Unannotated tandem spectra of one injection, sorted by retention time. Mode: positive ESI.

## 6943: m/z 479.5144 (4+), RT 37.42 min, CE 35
364.101, 5; 438.674, 6; 443.053, 100; 538.981, 5; 546.669, 4
552.011, 10; 557.966, 85; 579.668, 7; 584.431, 6; 590.411, 62
629.218, 6; 664.708, 14; 665.580, 3

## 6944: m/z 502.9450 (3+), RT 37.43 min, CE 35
360.202, 4; 389.899, 7; 407.102, 5; 429.382, 5; 445.647, 21
453.874, 4; 487.166, 5; 517.948, 5; 574.603, 8; 594.669, 6
603.539, 4; 610.161, 17; 650.499, 6; 658.488, 8; 659.383, 7
667.716, 100; 668.528, 11; 672.224, 4; 681.145, 41; 681.989, 6
689.901, 4; 690.747, 6

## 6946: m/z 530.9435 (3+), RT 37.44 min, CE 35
475.234, 40; 507.602, 100; 638.666, 83; 712.204, 86; 713.047, 5
760.439, 7; 761.099, 6

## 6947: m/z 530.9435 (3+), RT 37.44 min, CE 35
475.231, 47; 507.619, 83; 508.594, 3; 590.453, 3; 638.665, 84
639.621, 9; 712.194, 100; 713.141, 8; 760.847, 12

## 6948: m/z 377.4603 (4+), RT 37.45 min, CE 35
365.656, 4; 439.792, 5; 445.599, 100; 489.163, 5

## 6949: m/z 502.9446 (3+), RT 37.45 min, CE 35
360.151, 3; 407.261, 10; 429.410, 4; 445.484, 23; 453.901, 4
473.086, 3; 487.254, 5; 518.033, 6; 574.411, 8; 575.166, 4
594.556, 4; 609.991, 10; 610.607, 8; 650.523, 8; 658.720, 11
667.702, 100; 668.534, 15; 672.193, 7; 681.132, 33; 682.052, 10
689.957, 9; 690.567, 6

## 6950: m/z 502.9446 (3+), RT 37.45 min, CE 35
360.085, 5; 389.980, 4; 429.284, 7; 445.519, 15; 536.846, 6
574.620, 13; 575.539, 4; 594.526, 5; 610.144, 10; 610.995, 6
624.686, 5; 650.604, 6; 655.442, 5; 658.798, 15; 659.690, 4
667.686, 100; 668.635, 28; 681.138, 43; 682.215, 12; 690.158, 12
691.025, 4; 906.747, 4

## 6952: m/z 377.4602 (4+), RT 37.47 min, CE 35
365.845, 4; 445.628, 100; 489.113, 3

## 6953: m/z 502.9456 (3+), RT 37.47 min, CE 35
360.191, 5; 389.731, 5; 407.115, 5; 429.559, 4; 445.423, 17
446.082, 4; 453.804, 5; 465.664, 4; 489.421, 3; 518.080, 6
574.689, 11; 575.607, 4; 594.758, 7; 610.250, 21; 650.308, 6
658.753, 15; 667.692, 100; 668.576, 13; 672.397, 5; 680.994, 27
681.709, 27; 690.061, 13

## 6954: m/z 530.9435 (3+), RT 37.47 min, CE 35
316.137, 5; 475.234, 49; 476.056, 5; 507.685, 100; 590.307, 3
638.664, 85; 639.465, 10; 711.917, 50; 712.692, 64; 713.564, 5
760.766, 12

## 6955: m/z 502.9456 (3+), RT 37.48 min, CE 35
360.169, 6; 389.912, 6; 407.207, 6; 429.493, 3; 439.715, 4
445.551, 18; 465.718, 3; 518.149, 7; 574.719, 12; 595.137, 3
610.262, 18; 650.652, 4; 655.521, 4; 658.828, 13; 659.809, 4
667.742, 100; 668.529, 14; 669.148, 4; 672.361, 4; 681.215, 33
682.159, 7; 690.210, 11

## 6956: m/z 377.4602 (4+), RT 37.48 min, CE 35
365.788, 5; 439.739, 3; 445.570, 100; 489.248, 4

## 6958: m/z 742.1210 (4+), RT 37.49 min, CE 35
530.370, 4; 677.396, 8; 705.862, 9; 726.144, 5; 775.335, 11
812.971, 7; 864.939, 11; 873.486, 5; 903.028, 19; 903.680, 4
931.462, 27; 940.785, 100; 942.019, 3; 1932.267, 8; 1958.611, 4
1963.517, 17; 1966.040, 11; 1991.967, 4

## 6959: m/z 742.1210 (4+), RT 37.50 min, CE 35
654.033, 3; 677.619, 9; 698.921, 7; 705.875, 6; 719.032, 3
726.333, 3; 775.430, 9; 790.441, 3; 865.123, 13; 903.202, 28
931.503, 23; 940.306, 3; 940.995, 100; 1993.974, 3

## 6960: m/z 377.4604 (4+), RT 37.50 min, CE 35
365.793, 5; 407.185, 3; 445.530, 100

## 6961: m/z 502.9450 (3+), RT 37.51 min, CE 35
360.172, 10; 407.272, 8; 429.423, 13; 445.504, 29; 446.353, 7
537.166, 12; 574.501, 17; 575.274, 9; 594.646, 11; 610.191, 20
649.681, 11; 650.496, 9; 655.586, 13; 658.844, 22; 659.659, 8
667.477, 89; 668.161, 100; 669.027, 12; 681.172, 57; 682.043, 10
690.021, 18; 690.816, 7

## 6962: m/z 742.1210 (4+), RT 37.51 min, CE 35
677.729, 8; 699.035, 18; 705.785, 14; 721.872, 8; 725.781, 14
806.937, 7; 812.951, 8; 843.839, 7; 864.778, 15; 873.377, 8
902.979, 42; 931.322, 30; 940.604, 100; 1807.591, 13; 1900.209, 8
1904.154, 8; 1953.939, 15; 1959.875, 10; 1972.656, 93; 1989.804, 25
1990.863, 9; 1996.040, 21

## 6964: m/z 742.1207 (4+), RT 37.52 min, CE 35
643.616, 3; 677.579, 5; 699.010, 8; 705.863, 7; 753.901, 5
775.275, 15; 813.039, 4; 865.152, 12; 873.721, 4; 903.087, 26
931.479, 26; 934.871, 3; 940.820, 100; 1955.734, 3; 1986.591, 4
1989.966, 6; 1993.147, 6; 1998.029, 7

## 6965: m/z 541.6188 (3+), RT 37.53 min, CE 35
457.908, 5; 486.943, 10; 491.790, 11; 492.862, 22; 494.967, 6
497.577, 53; 501.101, 25; 506.830, 60; 529.846, 5; 576.065, 4
581.479, 4; 638.169, 6; 681.149, 11; 685.953, 4; 689.925, 17
690.565, 6; 694.496, 4; 703.189, 22; 729.684, 5; 738.792, 23
759.735, 100; 760.606, 7

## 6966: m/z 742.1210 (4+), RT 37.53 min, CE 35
677.674, 8; 699.014, 7; 706.044, 9; 775.477, 11; 812.984, 7
865.036, 14; 865.765, 4; 903.087, 23; 903.742, 6; 931.518, 24
935.493, 3; 940.936, 100; 1881.997, 6; 1962.450, 15; 1987.262, 11
1997.004, 18

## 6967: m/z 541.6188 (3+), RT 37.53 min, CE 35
486.574, 9; 491.696, 7; 492.974, 25; 495.055, 9; 497.628, 74
501.088, 33; 506.822, 53; 507.435, 12; 530.173, 9; 638.053, 6
681.126, 8; 685.781, 5; 690.155, 22; 703.162, 24; 704.077, 5
729.529, 5; 730.233, 5; 738.730, 25; 739.592, 4; 750.810, 5
759.726, 100; 760.526, 12

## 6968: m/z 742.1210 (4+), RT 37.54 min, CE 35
677.447, 4; 698.976, 8; 726.115, 4; 775.239, 6; 790.580, 3
812.790, 6; 864.978, 12; 902.961, 26; 931.359, 21; 934.608, 4
940.598, 100; 944.049, 3; 1088.692, 4; 1913.933, 6; 1943.145, 4
1982.452, 6; 1983.377, 4; 1990.758, 40; 1995.261, 15; 1999.329, 40

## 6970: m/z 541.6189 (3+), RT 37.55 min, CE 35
486.810, 3; 491.756, 7; 492.861, 16; 495.088, 8; 497.515, 58
501.100, 20; 506.865, 57; 530.166, 5; 625.524, 3; 638.200, 3
638.963, 4; 681.354, 5; 690.198, 22; 703.167, 24; 729.616, 7
738.645, 28; 750.897, 3; 759.713, 100

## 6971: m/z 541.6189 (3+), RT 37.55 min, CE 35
457.733, 4; 486.955, 7; 491.722, 8; 492.534, 9; 493.231, 14
495.211, 8; 497.646, 63; 501.095, 29; 506.933, 54; 529.604, 5
530.617, 4; 638.463, 4; 681.178, 9; 685.910, 3; 690.103, 22
703.265, 23; 729.802, 5; 738.709, 23; 739.642, 6; 759.706, 100
760.630, 15

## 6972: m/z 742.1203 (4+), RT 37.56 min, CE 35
677.527, 7; 699.268, 4; 705.870, 7; 725.844, 5; 775.339, 11
813.252, 6; 865.210, 16; 903.088, 28; 931.388, 25; 932.098, 3
940.810, 100; 1942.597, 4; 1973.083, 6

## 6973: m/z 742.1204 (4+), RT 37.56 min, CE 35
677.577, 10; 699.084, 8; 705.770, 6; 726.102, 4; 729.489, 3
775.488, 11; 813.148, 9; 865.458, 16; 903.265, 28; 931.531, 32
935.149, 3; 940.878, 100; 1790.586, 5; 1958.775, 5; 1983.915, 7
1988.144, 4; 1993.241, 7

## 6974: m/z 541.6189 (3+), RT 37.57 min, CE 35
486.342, 6; 487.152, 10; 492.746, 20; 494.793, 7; 495.596, 17
497.714, 100; 501.122, 30; 506.957, 94; 530.020, 17; 681.977, 8
686.319, 8; 690.182, 32; 702.985, 19; 703.777, 11; 729.579, 6
730.276, 8; 738.784, 30; 739.752, 6; 750.930, 8; 759.484, 67
760.167, 73; 761.177, 9

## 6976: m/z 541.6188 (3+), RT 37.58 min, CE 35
473.352, 3; 486.976, 4; 491.757, 9; 492.874, 17; 495.143, 9
497.531, 55; 498.304, 5; 501.021, 27; 506.848, 54; 529.994, 6
637.950, 4; 681.531, 4; 685.903, 4; 686.710, 3; 690.149, 26
694.538, 3; 702.966, 13; 703.666, 12; 729.794, 7; 738.742, 28
759.695, 100; 760.564, 5

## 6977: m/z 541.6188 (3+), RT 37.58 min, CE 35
486.974, 9; 491.924, 7; 492.909, 17; 495.208, 13; 497.597, 87
500.724, 12; 501.442, 20; 506.932, 70; 530.029, 9; 638.297, 4
681.110, 8; 686.224, 10; 690.134, 24; 694.335, 4; 702.969, 16
703.737, 18; 729.568, 6; 738.696, 25; 739.505, 8; 751.233, 5
759.753, 100; 760.571, 20

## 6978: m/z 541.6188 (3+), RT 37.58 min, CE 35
486.885, 9; 491.722, 6; 492.842, 21; 495.139, 14; 497.602, 89
498.579, 6; 501.014, 22; 501.664, 9; 506.971, 100; 529.876, 9
530.554, 7; 638.388, 6; 681.504, 7; 686.123, 8; 690.197, 29
691.061, 7; 703.152, 21; 703.942, 10; 738.694, 33; 739.672, 7
759.381, 60; 760.186, 86

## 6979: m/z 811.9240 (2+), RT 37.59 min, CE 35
374.159, 5; 473.254, 5; 620.322, 9; 686.172, 6; 689.753, 7
693.877, 4; 703.179, 21; 745.799, 6; 750.848, 9; 751.528, 6
759.687, 100; 780.912, 4; 794.314, 5; 803.216, 12; 898.762, 7
1003.655, 11; 1045.610, 9; 1062.491, 5; 1144.735, 4; 1150.590, 11
1151.746, 5; 1161.504, 6

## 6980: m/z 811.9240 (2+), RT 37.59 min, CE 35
473.253, 6; 686.129, 10; 689.402, 5; 694.290, 8; 702.958, 16
703.652, 15; 750.782, 14; 751.616, 8; 759.728, 100; 760.580, 13
781.264, 5; 794.236, 8; 795.093, 5; 803.027, 7; 803.669, 9
898.551, 8; 1003.645, 6; 1045.556, 11; 1062.535, 6; 1150.647, 11
1151.676, 5; 1161.714, 5

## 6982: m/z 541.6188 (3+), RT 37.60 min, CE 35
457.611, 4; 487.142, 8; 492.016, 9; 493.159, 14; 495.186, 10
497.637, 71; 501.140, 37; 506.523, 7; 507.143, 60; 530.041, 5
638.583, 6; 681.181, 8; 686.216, 5; 690.142, 21; 691.156, 6
703.206, 19; 703.977, 4; 729.776, 8; 738.607, 26; 739.560, 7
759.763, 100; 760.676, 20

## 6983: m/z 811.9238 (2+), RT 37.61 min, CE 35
374.370, 3; 473.161, 4; 685.920, 4; 689.459, 3; 694.233, 4
703.136, 18; 737.180, 4; 738.710, 7; 745.475, 4; 750.758, 10
759.672, 100; 781.149, 5; 794.250, 10; 803.288, 12; 898.612, 7
1003.754, 9; 1045.625, 9; 1046.563, 4; 1144.631, 4; 1150.631, 8
1151.596, 4; 1161.692, 6

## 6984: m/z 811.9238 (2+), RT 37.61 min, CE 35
473.298, 5; 620.276, 5; 686.174, 7; 689.642, 8; 703.147, 19
738.944, 6; 750.887, 8; 751.738, 5; 759.748, 100; 760.516, 9
768.479, 6; 781.379, 5; 794.630, 6; 803.094, 12; 898.568, 8
1003.652, 7; 1004.682, 4; 1045.670, 10; 1143.754, 5; 1150.649, 8
1151.701, 7; 1161.647, 8

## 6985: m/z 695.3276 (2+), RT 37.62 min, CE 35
262.034, 15; 503.296, 19; 531.307, 14; 617.324, 100; 626.396, 25
644.399, 67; 651.073, 23; 677.685, 44; 683.428, 12; 746.443, 76
755.389, 22; 756.399, 32; 773.377, 97; 859.353, 44; 887.455, 17
919.012, 13; 946.511, 19; 1015.423, 36; 1111.576, 17; 1128.442, 67
1226.635, 12; 1243.523, 53

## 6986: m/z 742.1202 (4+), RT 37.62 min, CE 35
677.444, 10; 698.842, 14; 705.971, 13; 729.948, 12; 795.751, 9
819.101, 8; 865.065, 12; 902.797, 18; 931.333, 27; 940.651, 100
1659.522, 12; 1902.465, 18; 1928.844, 9; 1930.716, 8; 1945.646, 9
1954.274, 17; 1958.705, 14; 1965.446, 17; 1971.445, 9; 1972.329, 27
1979.496, 15; 1985.294, 23

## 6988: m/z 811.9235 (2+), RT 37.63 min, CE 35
620.344, 7; 625.466, 5; 629.600, 5; 638.324, 6; 686.221, 6
694.261, 6; 703.197, 21; 738.505, 5; 745.620, 6; 750.757, 13
751.551, 6; 759.690, 100; 768.595, 5; 794.300, 6; 802.992, 7
898.480, 7; 1003.629, 12; 1045.579, 9; 1150.576, 7; 1151.580, 5
1161.655, 9; 1249.772, 5

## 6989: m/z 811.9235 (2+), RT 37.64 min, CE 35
374.084, 5; 620.345, 5; 686.755, 5; 690.188, 5; 694.573, 7
703.131, 21; 739.003, 5; 745.794, 6; 750.986, 11; 759.717, 100
760.647, 9; 794.310, 6; 795.280, 7; 803.226, 15; 803.964, 7
898.716, 5; 1003.714, 9; 1045.621, 9; 1062.583, 7; 1150.743, 9
1151.679, 5; 1161.677, 8

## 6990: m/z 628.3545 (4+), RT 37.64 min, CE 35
322.290, 3; 498.425, 6; 536.186, 18; 574.171, 7; 582.990, 12
587.345, 65; 592.295, 8; 617.282, 7; 692.926, 16; 697.528, 5
730.641, 24; 740.041, 3; 747.070, 9; 751.280, 4; 777.020, 6
782.768, 100; 789.338, 4; 795.039, 4; 1983.269, 5; 1996.944, 5
1998.928, 6

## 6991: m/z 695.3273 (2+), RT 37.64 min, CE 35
503.294, 16; 531.234, 18; 612.888, 12; 617.274, 100; 626.408, 18
644.259, 66; 650.564, 18; 651.229, 22; 677.658, 47; 678.507, 21
683.591, 12; 746.312, 89; 756.451, 33; 773.288, 81; 859.440, 39
861.994, 13; 887.490, 19; 919.709, 14; 946.463, 15; 1015.495, 37
1128.459, 59; 1243.561, 50

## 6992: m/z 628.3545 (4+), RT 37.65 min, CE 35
498.490, 5; 536.385, 15; 574.211, 6; 583.119, 10; 587.323, 58
592.082, 3; 617.462, 11; 693.370, 10; 697.724, 3; 730.735, 22
740.336, 4; 747.347, 3; 751.873, 3; 777.000, 6; 782.839, 100
795.119, 3; 1937.984, 5; 1941.726, 5; 1944.349, 4; 1946.897, 4
1948.243, 9

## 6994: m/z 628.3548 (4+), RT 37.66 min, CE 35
322.325, 5; 498.456, 7; 536.200, 22; 574.354, 4; 583.041, 16
587.300, 50; 592.306, 5; 617.312, 12; 655.251, 6; 692.975, 13
725.062, 4; 730.721, 31; 740.369, 5; 747.129, 6; 777.041, 5
782.785, 100; 783.510, 6; 803.782, 6; 1935.096, 5; 1971.286, 6
1985.138, 5; 1992.390, 7

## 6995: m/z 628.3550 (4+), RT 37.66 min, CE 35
322.247, 4; 435.268, 3; 498.555, 9; 536.326, 16; 574.372, 4
583.046, 9; 587.326, 55; 617.317, 10; 693.037, 16; 730.812, 31
747.237, 7; 777.001, 5; 782.820, 100; 905.689, 3; 1945.207, 11
1965.508, 5; 1990.433, 10; 1993.699, 29

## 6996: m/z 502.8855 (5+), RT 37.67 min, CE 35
322.176, 12; 422.443, 31; 435.347, 41; 463.175, 11; 465.496, 40
487.361, 13; 489.116, 12; 492.065, 36; 492.843, 17; 520.111, 18
536.227, 18; 536.939, 16; 548.480, 13; 574.473, 25; 583.037, 14
587.370, 44; 617.330, 22; 649.545, 28; 655.311, 100; 662.562, 11
697.675, 21; 1975.206, 18

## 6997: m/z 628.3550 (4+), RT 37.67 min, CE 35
498.450, 9; 536.129, 12; 574.046, 5; 582.931, 7; 587.241, 41
617.245, 7; 655.233, 3; 692.885, 14; 730.570, 19; 740.016, 3
746.896, 5; 776.929, 5; 782.660, 100; 789.324, 3; 803.505, 4
905.677, 4; 1936.584, 12; 1993.829, 4; 1997.292, 11

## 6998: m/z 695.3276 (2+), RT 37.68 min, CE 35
375.343, 15; 531.211, 13; 617.364, 100; 626.312, 15; 644.303, 53
650.614, 19; 651.338, 13; 677.625, 35; 678.429, 17; 683.001, 19
739.920, 15; 746.324, 70; 755.528, 12; 756.467, 35; 773.417, 86
859.381, 32; 946.447, 21; 1015.473, 36; 1111.506, 16; 1128.483, 67
1226.682, 15; 1243.501, 60

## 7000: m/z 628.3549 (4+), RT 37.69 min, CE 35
435.346, 3; 498.551, 6; 536.231, 14; 574.317, 4; 583.123, 8
587.284, 48; 592.264, 5; 617.297, 6; 692.934, 11; 730.663, 28
740.178, 6; 746.956, 4; 777.171, 7; 782.761, 100; 789.325, 5
803.762, 4; 1962.498, 13; 1999.165, 4

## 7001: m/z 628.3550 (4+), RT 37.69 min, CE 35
322.297, 3; 435.342, 4; 498.520, 9; 536.368, 14; 574.157, 4
583.041, 7; 587.329, 49; 588.258, 3; 617.161, 9; 655.403, 4
693.085, 16; 725.053, 4; 730.762, 23; 740.326, 4; 747.201, 6
777.124, 5; 782.814, 100; 783.694, 3; 905.576, 4; 1992.342, 6
1994.580, 5; 1996.264, 4

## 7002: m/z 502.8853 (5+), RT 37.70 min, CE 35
422.438, 34; 435.341, 50; 436.355, 12; 463.239, 17; 465.503, 41
491.720, 26; 492.584, 33; 520.123, 19; 532.764, 19; 536.241, 35
537.112, 25; 539.624, 15; 548.410, 19; 574.338, 30; 583.070, 20
587.393, 42; 617.317, 27; 649.478, 28; 655.267, 100; 692.932, 14
697.734, 25; 1985.658, 60

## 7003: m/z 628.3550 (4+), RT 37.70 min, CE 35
498.552, 6; 536.192, 13; 574.141, 5; 582.899, 10; 587.210, 60
588.007, 4; 592.349, 4; 617.136, 11; 692.940, 14; 730.621, 31
739.996, 5; 746.965, 7; 751.450, 3; 776.700, 3; 782.646, 100
794.859, 3; 803.599, 4; 905.575, 3; 1987.045, 4; 1997.486, 4

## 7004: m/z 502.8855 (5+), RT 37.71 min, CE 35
322.242, 21; 422.458, 53; 435.360, 53; 463.130, 19; 465.504, 48
491.614, 19; 492.619, 38; 520.054, 26; 536.127, 24; 536.996, 24
574.448, 27; 587.375, 68; 617.333, 24; 624.157, 15; 649.551, 27
655.332, 100; 697.688, 30; 1769.450, 20; 1852.601, 17; 1972.087, 23
1985.154, 17; 1995.797, 16

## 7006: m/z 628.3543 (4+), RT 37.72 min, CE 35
435.404, 3; 498.449, 7; 536.183, 12; 582.903, 6; 587.245, 45
617.204, 11; 692.888, 14; 730.682, 22; 747.070, 4; 777.027, 6
782.682, 100; 1948.641, 5; 1985.234, 3; 1987.701, 7; 1995.345, 5

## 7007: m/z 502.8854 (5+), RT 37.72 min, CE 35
422.494, 37; 435.360, 45; 463.280, 17; 465.531, 42; 487.476, 11
489.224, 12; 491.721, 25; 492.744, 25; 520.130, 36; 536.207, 19
537.024, 20; 544.142, 13; 548.470, 14; 574.262, 29; 587.423, 52
617.106, 19; 617.742, 14; 649.627, 34; 655.392, 100; 683.218, 12
697.457, 15; 1940.587, 15

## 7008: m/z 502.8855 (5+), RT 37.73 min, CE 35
322.351, 12; 422.482, 30; 435.373, 46; 463.278, 22; 465.519, 51
469.989, 14; 487.246, 12; 491.763, 26; 492.809, 21; 520.141, 24
532.621, 12; 536.243, 28; 537.150, 22; 574.347, 18; 583.116, 14
587.457, 60; 617.310, 25; 649.786, 29; 655.377, 100; 697.831, 23
1964.123, 11; 1978.077, 13

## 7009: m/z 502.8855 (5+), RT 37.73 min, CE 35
422.504, 32; 435.364, 38; 463.196, 19; 465.511, 53; 487.257, 16
491.695, 26; 492.533, 28; 520.029, 32; 532.654, 27; 536.166, 33
537.040, 17; 548.444, 17; 574.337, 19; 578.547, 16; 587.301, 57
617.312, 23; 624.110, 14; 649.535, 15; 655.240, 100; 1903.272, 16
1968.442, 22; 1997.835, 44

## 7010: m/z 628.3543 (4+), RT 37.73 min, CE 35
435.400, 5; 498.664, 11; 536.206, 16; 582.994, 10; 587.363, 62
592.504, 4; 617.475, 10; 693.147, 18; 730.796, 28; 747.646, 4
777.418, 4; 782.881, 100; 784.010, 4; 1878.776, 4; 1909.398, 8
1945.579, 4; 1955.023, 6; 1982.742, 14; 1987.361, 12; 1991.750, 4
1992.859, 16; 1997.174, 5

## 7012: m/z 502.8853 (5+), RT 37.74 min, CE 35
422.464, 35; 435.441, 39; 463.305, 17; 465.421, 48; 487.487, 14
491.798, 37; 492.847, 25; 520.052, 32; 536.336, 26; 537.200, 21
539.583, 15; 543.948, 16; 574.405, 24; 583.123, 20; 587.338, 55
617.107, 15; 649.761, 15; 655.394, 100; 683.080, 18; 697.504, 16
1933.228, 45; 1965.128, 70

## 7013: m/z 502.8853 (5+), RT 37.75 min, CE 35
322.312, 10; 422.432, 21; 435.349, 39; 465.441, 45; 470.181, 12
487.396, 9; 491.738, 19; 492.699, 16; 519.880, 13; 520.535, 11
536.573, 42; 539.815, 9; 574.376, 21; 587.272, 42; 617.236, 18
649.504, 25; 655.180, 100; 692.963, 10; 697.818, 24; 1954.266, 20
1975.987, 15; 1999.835, 9

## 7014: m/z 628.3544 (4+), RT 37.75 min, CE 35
322.324, 3; 435.424, 3; 498.606, 6; 536.331, 14; 583.152, 10
587.385, 51; 617.312, 6; 693.141, 14; 730.894, 23; 740.297, 3
747.178, 5; 776.991, 3; 782.906, 100; 905.533, 4; 1941.794, 7
1984.973, 5; 1986.714, 5

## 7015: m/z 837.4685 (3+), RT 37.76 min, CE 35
736.775, 11; 740.018, 16; 747.136, 8; 782.932, 32; 789.201, 26
795.180, 100; 803.737, 10; 905.523, 8; 954.391, 7; 1018.531, 12
1038.770, 5; 1040.684, 5; 1095.541, 6; 1114.752, 6; 1123.442, 95
1124.282, 30; 1473.030, 6; 1938.458, 18; 1976.729, 70; 1982.053, 11
1990.491, 8; 1992.716, 5

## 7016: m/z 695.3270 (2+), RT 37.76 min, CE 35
503.291, 19; 531.155, 19; 617.306, 95; 618.306, 22; 626.277, 20
644.296, 65; 651.122, 29; 677.657, 39; 678.496, 32; 686.670, 22
746.376, 56; 755.361, 26; 756.308, 46; 773.346, 100; 774.310, 23
859.394, 35; 946.456, 24; 1015.472, 33; 1111.546, 19; 1128.490, 53
1129.578, 21; 1243.413, 58

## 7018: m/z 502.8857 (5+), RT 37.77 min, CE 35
322.353, 17; 422.385, 45; 435.344, 44; 463.222, 23; 465.634, 38
491.625, 15; 492.505, 33; 493.143, 19; 520.207, 22; 536.309, 22
537.150, 18; 539.372, 19; 574.140, 20; 582.989, 23; 587.345, 58
617.249, 32; 649.731, 22; 655.261, 100; 655.941, 31; 697.677, 22
1955.904, 34; 1979.676, 26

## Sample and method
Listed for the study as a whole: food metagenome, blank sample
Acquired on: LTQ-FT (Thermo Fisher Scientific)
Sample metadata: food: Pork hum; organism: food metagenome
Project: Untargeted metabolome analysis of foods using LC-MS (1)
